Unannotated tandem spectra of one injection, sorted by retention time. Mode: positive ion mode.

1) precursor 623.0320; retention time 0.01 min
623.0316:960|558.0153:332|541.0065:107|540.0040:999|478.9838:46|477.9854:389|475.9891:257|457.9783:60|455.9829:219|415.9659:149|413.9707:164|395.9593:51|393.9638:238|373.9573:49|353.9469:51|351.9515:98|333.9396:45|331.9436:129|290.9156:53|289.9311:88|287.9345:53|269.9229:50

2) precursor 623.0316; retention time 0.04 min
623.0316:999|558.0149:310|541.0079:96|540.0035:936|477.9855:364|475.9907:204|457.9784:55|455.9829:192|415.9660:127|413.9706:135|395.9604:42|393.9640:207|373.9561:38|353.9460:47|351.9513:85|333.9405:42|331.9445:109|329.9477:42|290.9155:43|289.9303:81|287.9349:43|269.9233:48

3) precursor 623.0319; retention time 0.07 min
623.0318:999|558.0153:277|541.0062:89|540.0040:899|478.9836:41|477.9847:338|475.9898:212|457.9779:52|455.9828:162|415.9660:112|413.9701:126|395.9608:37|393.9633:206|353.9454:38|351.9510:87|331.9435:110|329.9482:40|291.9272:36|290.9145:41|289.9314:68|269.9229:42

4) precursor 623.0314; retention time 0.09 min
623.0317:999|558.0156:289|541.0068:91|540.0038:889|478.9865:36|477.9854:332|475.9895:207|457.9783:53|455.9826:175|415.9659:118|413.9707:136|393.9633:205|373.9557:41|353.9470:41|351.9517:69|333.9404:36|331.9442:97|290.9156:40|289.9306:73|269.9238:41

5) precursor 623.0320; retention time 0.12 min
623.0323:999|558.0157:292|541.0067:103|540.0042:901|478.9836:42|477.9855:340|475.9897:216|457.9796:62|455.9832:166|415.9665:132|413.9711:150|395.9600:39|393.9636:214|373.9570:49|353.9464:45|351.9511:82|333.9402:41|331.9439:117|290.9151:47|289.9306:60|269.9235:41

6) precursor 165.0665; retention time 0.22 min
165.0663:999|151.0443:56|150.0413:779|149.0406:45|148.0385:754|133.0129:179|124.0625:32|123.0396:272|121.0239:115|108.0141:167|94.0122:37

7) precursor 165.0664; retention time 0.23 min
165.0662:999|151.0421:60|150.0412:858|149.0599:34|149.0421:42|148.0384:690|133.0127:253|123.0406:303|121.0245:139|108.0150:189|96.0259:46|94.0091:37

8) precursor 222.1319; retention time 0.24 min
164.0846:324|163.0723:51|162.0690:999|160.0529:54|151.0520:424|149.0599:160|147.0442:317|146.0373:60|145.0414:91|144.0569:260|137.0347:65|135.0558:59|134.0710:184|134.0350:83|133.0643:69|133.0396:78|132.0545:63|121.0388:146|117.0418:89|115.0273:52|91.0231:92

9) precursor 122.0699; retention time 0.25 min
106.0441:113|105.0413:999|105.0169:115|104.0289:60|103.0253:841|95.0192:144|79.0218:359|77.0056:298

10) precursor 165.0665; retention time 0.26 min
165.0665:999|151.0426:55|150.0413:774|149.0408:59|148.0382:685|133.0126:296|123.0395:328|121.0245:131|109.0221:37|108.0146:208|96.0251:54|94.0096:40|84.9267:33

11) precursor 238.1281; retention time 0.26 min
193.0660:41|178.1020:350|163.0766:139|162.0690:164|161.0371:67|152.0560:71|151.0517:999|147.0440:45|136.0267:52|135.0544:46|135.0194:57|133.0394:164|121.0375:49|105.0407:72

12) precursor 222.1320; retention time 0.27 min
164.0849:67|163.0724:73|162.0690:999|151.0524:73|147.0436:316|146.0367:65|145.0410:85|144.0565:261|134.0707:165|132.0554:41|121.0381:145|119.0454:57|117.0423:104|115.0264:55|105.0411:44|93.0395:56|91.0238:48

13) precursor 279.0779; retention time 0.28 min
279.0780:103|213.0955:185|204.0251:497|186.0132:260|162.0692:185|155.9883:421|125.0628:57|124.0606:999|122.0450:89|108.0160:594|95.0305:55|92.0189:244

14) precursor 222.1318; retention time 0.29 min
164.0841:52|163.0716:70|162.0690:999|160.0520:51|151.0521:53|147.0441:290|146.0368:92|145.0406:97|144.0562:235|135.0556:40|134.0713:148|121.0379:159|120.0537:46|119.0458:57|117.0424:96|115.0263:65|105.0409:43|93.0389:62|91.0238:57

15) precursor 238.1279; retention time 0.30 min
222.0799:42|178.1013:314|163.0755:127|162.0691:288|161.0383:81|152.0570:93|151.0522:999|148.0528:50|147.0437:45|144.0578:80|136.0270:79|135.0535:81|135.0162:74|133.0403:240|121.0374:59|120.0564:49|108.0282:59|107.0194:64|105.0428:115|93.0393:45

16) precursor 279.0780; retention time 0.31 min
279.0769:87|277.1572:75|213.0961:188|204.0251:463|186.0130:242|162.0686:45|155.9886:393|125.0636:49|124.0605:999|122.0446:90|108.0159:621|105.0410:160|95.0302:57|92.0189:269

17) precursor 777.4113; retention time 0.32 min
777.4093:118|600.3306:53|569.3049:81|568.3002:268|459.2097:155|419.2466:53|405.2324:67|392.2199:73|391.2156:340|387.1848:134|373.2047:54|364.2217:41|363.2184:155|359.1883:212|319.1916:49|292.1431:90|282.1206:45|210.0947:57|179.1052:122|178.1020:999|164.0853:132|150.0679:283

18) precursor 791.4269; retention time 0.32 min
791.4217:60|597.3346:46|596.3337:121|583.3195:282|582.3185:510|420.2501:54|419.2478:212|406.2343:305|405.2318:999|391.2526:116|388.1842:70|387.1845:298|378.2375:115|377.2354:743|374.2067:206|373.2044:993|306.1595:84|210.0940:194|178.1024:205|165.0875:112|164.0856:689|150.0679:377

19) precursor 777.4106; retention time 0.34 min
777.4117:181|569.3049:285|568.2989:696|540.3066:116|405.2300:318|392.2186:275|391.2158:999|387.1852:333|377.2351:162|364.2212:145|363.2194:665|360.1911:161|359.1880:853|306.1596:103|292.1416:280|210.0944:402|179.1042:76|178.1018:594|165.0885:88|164.0849:874|151.0713:107|150.0680:810

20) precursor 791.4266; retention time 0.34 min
791.4246:88|584.3228:56|583.3194:234|582.3163:627|554.3205:43|419.2471:51|407.2391:40|406.2345:239|405.2318:999|388.1873:67|387.1838:230|378.2389:112|377.2359:503|373.2035:78|360.1920:153|359.1875:703|306.1591:88|210.0943:157|179.1054:67|178.1020:559|164.0847:43|150.0677:267

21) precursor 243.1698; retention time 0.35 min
243.1701:434|173.0851:120|139.0981:67|106.0456:85|105.0412:999|103.0245:84|79.0213:67

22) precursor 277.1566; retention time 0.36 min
277.1567:527|204.0284:44|173.0870:83|155.9878:53|124.0597:85|108.0170:58|106.0456:60|105.0414:999|103.0254:93|79.0211:56

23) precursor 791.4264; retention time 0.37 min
791.4265:76|583.3190:244|582.3160:598|554.3222:55|419.2482:55|406.2355:262|405.2316:999|388.1872:73|387.1837:265|378.2396:146|377.2359:593|374.2079:119|373.2042:451|360.1906:73|359.1880:330|306.1588:235|210.0946:235|179.1054:56|178.1019:504|164.0851:292|151.0713:54|150.0679:517

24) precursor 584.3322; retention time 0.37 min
584.3335:63|376.2216:87|375.2197:319|348.2256:100|347.2236:369|277.1494:73|276.1463:281|211.0979:71|210.0946:375|180.0814:91|179.0493:65|172.1118:44|168.1165:41|150.0677:331|149.0919:50|148.0889:406|135.0746:78|134.0710:999

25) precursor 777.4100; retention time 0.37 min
777.4109:171|568.2988:75|475.2285:59|474.2263:310|473.2234:999|455.2132:145|420.2406:55|376.2145:163|359.1858:56|358.1551:85|340.1443:133|305.1729:95|277.1775:221|236.0754:94|210.0945:148|208.0773:72|178.1017:289|176.0479:54|165.0886:83|164.0847:634|150.0678:100|88.0447:96

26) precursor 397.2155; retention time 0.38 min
223.0806:328|210.0954:79|205.0663:80|188.0332:324|179.1052:265|179.0494:95|178.1021:999|176.0520:81|170.0972:218|168.0571:215|164.0843:351|163.0797:82|150.0688:506|138.0658:72|137.0356:99|135.0521:100|133.9445:175|121.0370:86|115.9323:263|114.1000:364|105.0399:123|91.0250:87

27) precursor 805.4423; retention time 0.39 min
805.4424:68|598.3380:44|597.3354:237|596.3323:568|421.2545:42|420.2516:268|419.2480:999|392.2552:155|391.2522:596|388.1864:66|387.1839:252|374.2073:218|373.2041:870|320.1755:109|224.1121:44|210.0947:155|179.1053:93|178.1022:717|150.0680:288

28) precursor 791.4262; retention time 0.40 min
791.4257:102|582.3163:64|474.2274:84|473.2239:284|405.2318:104|377.2368:60|373.2047:62|210.0944:47|179.1051:124|178.1020:999|164.0850:43|150.0677:57

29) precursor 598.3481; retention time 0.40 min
598.3480:81|391.2158:46|390.2396:57|389.2362:197|362.2437:77|361.2404:282|290.1623:47|210.0950:117|194.0983:112|186.1287:61|150.0678:265|149.0917:130|148.0883:999

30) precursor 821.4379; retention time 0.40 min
821.4381:622|552.2799:285|551.2722:350|523.2745:146|436.2470:215|435.2431:833|419.2487:341|408.2520:168|407.2471:715|391.2516:378|389.1997:190|387.1840:205|374.1915:136|373.2042:167|346.1924:603|240.1077:282|204.1210:155|179.1052:134|179.0501:734|178.1017:999|161.0375:140|150.0677:962

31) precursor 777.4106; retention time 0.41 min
777.4097:143|759.3969:83|566.3193:88|474.2271:334|473.2239:982|455.2106:204|389.2344:187|376.2152:183|373.2045:104|361.2391:103|358.1554:140|340.1449:178|305.1755:136|277.1785:306|236.0757:172|210.0945:170|208.0781:84|165.0886:155|164.0852:999|150.0681:93|148.0889:91|88.0442:145

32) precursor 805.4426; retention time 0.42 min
805.4424:63|598.3378:45|597.3352:214|596.3316:515|420.2515:270|419.2482:999|392.2547:159|391.2519:652|388.1870:56|387.1841:242|374.2074:207|373.2040:877|320.1748:117|224.1114:42|210.0946:163|179.1052:110|178.1019:843|150.0679:331

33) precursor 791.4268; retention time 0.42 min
791.4248:84|474.2269:78|473.2238:259|179.1050:128|178.1019:999

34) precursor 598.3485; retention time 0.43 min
598.3476:74|390.2407:42|389.2359:165|362.2418:72|361.2401:262|290.1620:45|210.0945:96|194.0985:114|150.0679:172|149.0914:105|148.0883:999

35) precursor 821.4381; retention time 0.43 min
821.4382:440|819.4592:137|622.3096:141|552.2781:294|551.2719:310|523.2794:182|436.2463:268|435.2446:656|420.2512:132|419.2416:186|408.2540:141|407.2483:659|391.2495:283|373.2029:253|346.1924:561|240.1065:274|238.1262:139|210.0953:158|204.1211:174|179.0492:654|178.1017:999|150.0677:730

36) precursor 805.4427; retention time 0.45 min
805.4438:70|597.3356:208|596.3325:478|421.2536:43|420.2502:278|419.2480:999|405.2308:63|392.2556:177|391.2518:620|388.1877:59|387.1833:221|377.2354:44|374.2074:233|373.2039:867|320.1751:115|224.1119:57|210.0949:151|179.1048:102|178.1019:954|164.0852:72|150.0679:373

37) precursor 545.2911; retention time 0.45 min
545.2910:218|528.2802:44|527.2799:119|473.2234:57|472.2199:265|471.2160:999|459.2165:82|429.2046:48|401.1693:57|387.1557:67|373.1393:84|345.1091:49|332.0935:77|331.0901:431|259.0645:92|203.0326:45|201.0185:153|185.0221:69

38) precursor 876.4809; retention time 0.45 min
876.4760:266|859.4744:216|858.4701:468|650.3627:521|649.3585:999|623.3448:253|621.3594:151|503.2885:261|502.2863:710|474.2942:559|458.2569:258|442.1591:348|405.2357:366|377.2359:480|325.1677:308|307.1534:329|306.1589:143|289.1434:310|245.1135:156|210.0932:238|178.1019:300|164.0849:351

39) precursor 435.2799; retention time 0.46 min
307.1367:71|306.1374:290|176.0853:100|132.0279:46|131.0233:947|115.1030:90|114.1002:999|103.0251:106|86.0646:188|72.0471:41

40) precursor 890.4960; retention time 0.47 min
890.4949:243|873.4915:88|872.4857:182|681.3858:80|665.3807:83|664.3790:453|663.3766:921|638.3625:92|637.3604:211|566.3212:233|440.2481:115|419.2478:309|392.2556:187|391.2524:791|327.1611:78|325.1653:143|320.1747:104|307.1537:93|224.1116:83|210.0949:106|179.1049:123|178.1019:999

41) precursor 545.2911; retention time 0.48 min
545.2916:199|527.2791:85|473.2255:45|472.2188:269|471.2164:999|459.2136:60|443.1810:74|401.1722:66|387.1537:93|373.1373:53|331.0896:371|201.0184:134|185.0224:83

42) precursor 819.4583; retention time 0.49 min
819.4568:380|583.3187:228|582.3159:545|554.3204:118|420.2503:117|419.2485:450|415.2164:85|406.2359:114|405.2322:422|392.2551:68|391.2510:360|377.2348:208|373.2039:209|359.1882:173|320.1767:62|306.1578:67|238.1279:263|224.1107:99|179.1045:126|178.1017:999|164.0864:81|150.0683:181

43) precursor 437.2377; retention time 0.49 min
307.1390:63|306.1359:313|176.0855:100|132.0276:90|131.0235:999|114.1002:181|103.0258:45|100.0822:49|86.0646:265

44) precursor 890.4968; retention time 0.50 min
890.4981:235|873.4896:112|872.4859:169|857.3295:169|665.3824:99|664.3801:413|663.3769:999|638.3574:82|637.3606:216|566.3206:223|440.2493:153|420.2516:119|419.2481:276|392.2552:216|391.2524:826|325.1655:138|320.1736:121|224.1142:72|210.0941:116|179.1054:110|178.1018:917|100.0828:362

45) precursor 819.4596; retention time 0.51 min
819.4523:316|583.3217:331|582.3158:738|554.3196:138|420.2504:127|419.2476:420|415.2180:174|406.2332:168|405.2321:791|391.2520:317|378.2402:92|377.2356:419|373.2041:518|359.1834:95|306.1591:167|238.1277:363|224.1112:114|196.0795:84|179.1052:125|178.1021:999|164.0849:207|150.0679:423

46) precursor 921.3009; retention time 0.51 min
921.2998:405|918.4276:52|888.3232:64|887.3209:164|886.3261:201|885.3233:368|803.3558:46|541.0829:42|101.0856:56|100.0827:999

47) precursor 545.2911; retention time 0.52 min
545.2933:123|543.3359:42|527.2795:147|494.0003:72|472.2197:111|471.2165:616|444.1864:211|443.1831:999|416.2012:119|373.1385:67|352.2032:57|331.0900:241|324.2126:77|201.0173:184|185.0219:106|184.0126:52

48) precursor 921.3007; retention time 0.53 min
921.2997:309|918.4274:52|888.3209:46|887.3234:146|886.3256:135|885.3227:314|803.3598:50|101.0858:60|100.0827:999

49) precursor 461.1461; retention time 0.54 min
459.2785:41|371.0317:101|355.0110:54|353.0181:281|349.1219:96|214.0407:75|202.0147:65|200.0188:296|196.0194:70|185.1018:41|182.0066:434|173.9857:41|171.9869:141|156.0802:45|153.9729:84|143.0401:43|140.0836:55|135.0561:75|108.0603:47|107.0576:164|100.0826:999|85.0571:42

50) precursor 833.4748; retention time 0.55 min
833.4784:50|598.3396:46|597.3348:237|596.3323:590|421.2537:60|420.2513:289|419.2480:999|416.2198:84|415.2159:260|392.2547:128|391.2512:541|374.2071:214|373.2040:893|320.1758:94|238.1283:202|179.1043:50|178.1018:624|150.0670:216

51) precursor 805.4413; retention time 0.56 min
805.4415:152|787.4273:57|502.2582:352|501.2566:999|483.2443:110|420.2459:79|387.1900:54|386.1877:126|377.2220:52|376.2159:215|368.1794:66|326.1277:270|305.1745:117|298.1316:54|277.1773:244|222.0591:120|194.0607:85|178.1014:92|165.0881:110|164.0849:793|150.0677:70|88.0454:125

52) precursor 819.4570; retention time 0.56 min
819.4586:124|502.2618:108|501.2558:293|326.1293:58|179.1050:138|178.1020:999

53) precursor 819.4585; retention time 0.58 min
819.4568:100|502.2587:80|501.2560:270|326.1283:56|179.1051:122|178.1019:999

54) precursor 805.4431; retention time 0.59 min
805.4400:185|787.4349:63|614.3345:50|503.2616:57|502.2597:281|501.2556:999|484.2474:69|483.2441:179|420.2414:63|386.1913:125|376.2146:205|326.1268:250|305.1730:115|298.1312:60|277.1782:278|238.1266:108|222.0600:79|194.0608:79|165.0878:69|164.0848:697|150.0683:58|88.0450:95

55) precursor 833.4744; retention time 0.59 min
833.4780:45|598.3405:44|597.3358:291|596.3323:683|520.7349:45|520.2291:124|421.2555:58|420.2489:238|419.2487:999|416.2171:114|415.2169:260|392.2554:174|391.2517:517|374.2082:190|373.2036:824|359.1877:48|320.1758:99|238.1290:222|224.1067:45|179.1046:84|178.1021:523|150.0674:253

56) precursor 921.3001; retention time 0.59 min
921.2985:999|918.4257:207|888.3259:233|887.3187:576|886.3260:461|885.3255:890|813.2649:130|803.3646:172|776.1762:129|591.0718:176|557.0973:156|555.0975:143|385.0454:163|367.0335:209|313.2021:176|253.1758:166|214.0360:411|196.0228:286|171.9846:200|156.0797:160|100.0822:307|86.0637:182

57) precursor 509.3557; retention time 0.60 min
509.3555:999|507.2543:24|478.3318:18|477.3269:42|459.3147:22|397.2982:14|383.2539:94|382.2513:311|379.2893:31|366.2569:23|270.1953:13|252.1804:24|146.0934:63|145.0825:13|144.0775:169|126.0646:47|114.0353:15|113.0314:104|100.0827:74

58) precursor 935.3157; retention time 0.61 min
935.3152:399|902.3391:66|901.3392:168|900.3409:164|899.3384:351|101.0860:70|100.0826:999

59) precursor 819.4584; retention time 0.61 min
819.4576:114|502.2589:105|501.2563:317|326.1283:59|319.1904:42|179.1052:114|178.1017:999

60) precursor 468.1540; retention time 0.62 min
385.0440:74|367.0334:179|356.1309:61|312.9824:41|215.0399:77|214.0359:569|197.0251:52|196.0235:515|171.9849:196|153.9727:57|143.0382:49|107.0572:228|101.0858:61|100.0825:999

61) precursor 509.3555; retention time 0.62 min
509.3546:999|507.2555:29|477.3243:65|459.3165:31|397.2994:16|383.2541:66|382.2512:385|379.2886:46|366.2555:22|252.1799:27|146.0935:76|145.0799:21|144.0775:154|126.0649:49|113.0318:124|100.0822:92|95.0547:19

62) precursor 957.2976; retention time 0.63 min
957.2969:999|924.3172:67|923.3189:152|922.3217:119|921.3226:240|901.2795:40|900.2780:68|899.2750:189|898.2784:87|897.2730:219|865.3087:27|864.2988:107|863.2946:221|862.2996:185|861.2990:565|631.0703:27|597.0811:23|595.0918:42

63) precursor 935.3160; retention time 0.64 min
935.3152:334|902.3386:65|901.3357:154|900.3418:146|899.3382:310|101.0858:65|100.0826:999

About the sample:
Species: Moorena bouillonii
Instrument: impact HD
Extract: dichloromethane-methanol (2:1)
Material: cyanobacterial biomass
Setting: Guam
Latitude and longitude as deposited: 13.45 N, 144.66 E
Shrimp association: shrimp
Study: Moorena bouillonii extracts
MassIVE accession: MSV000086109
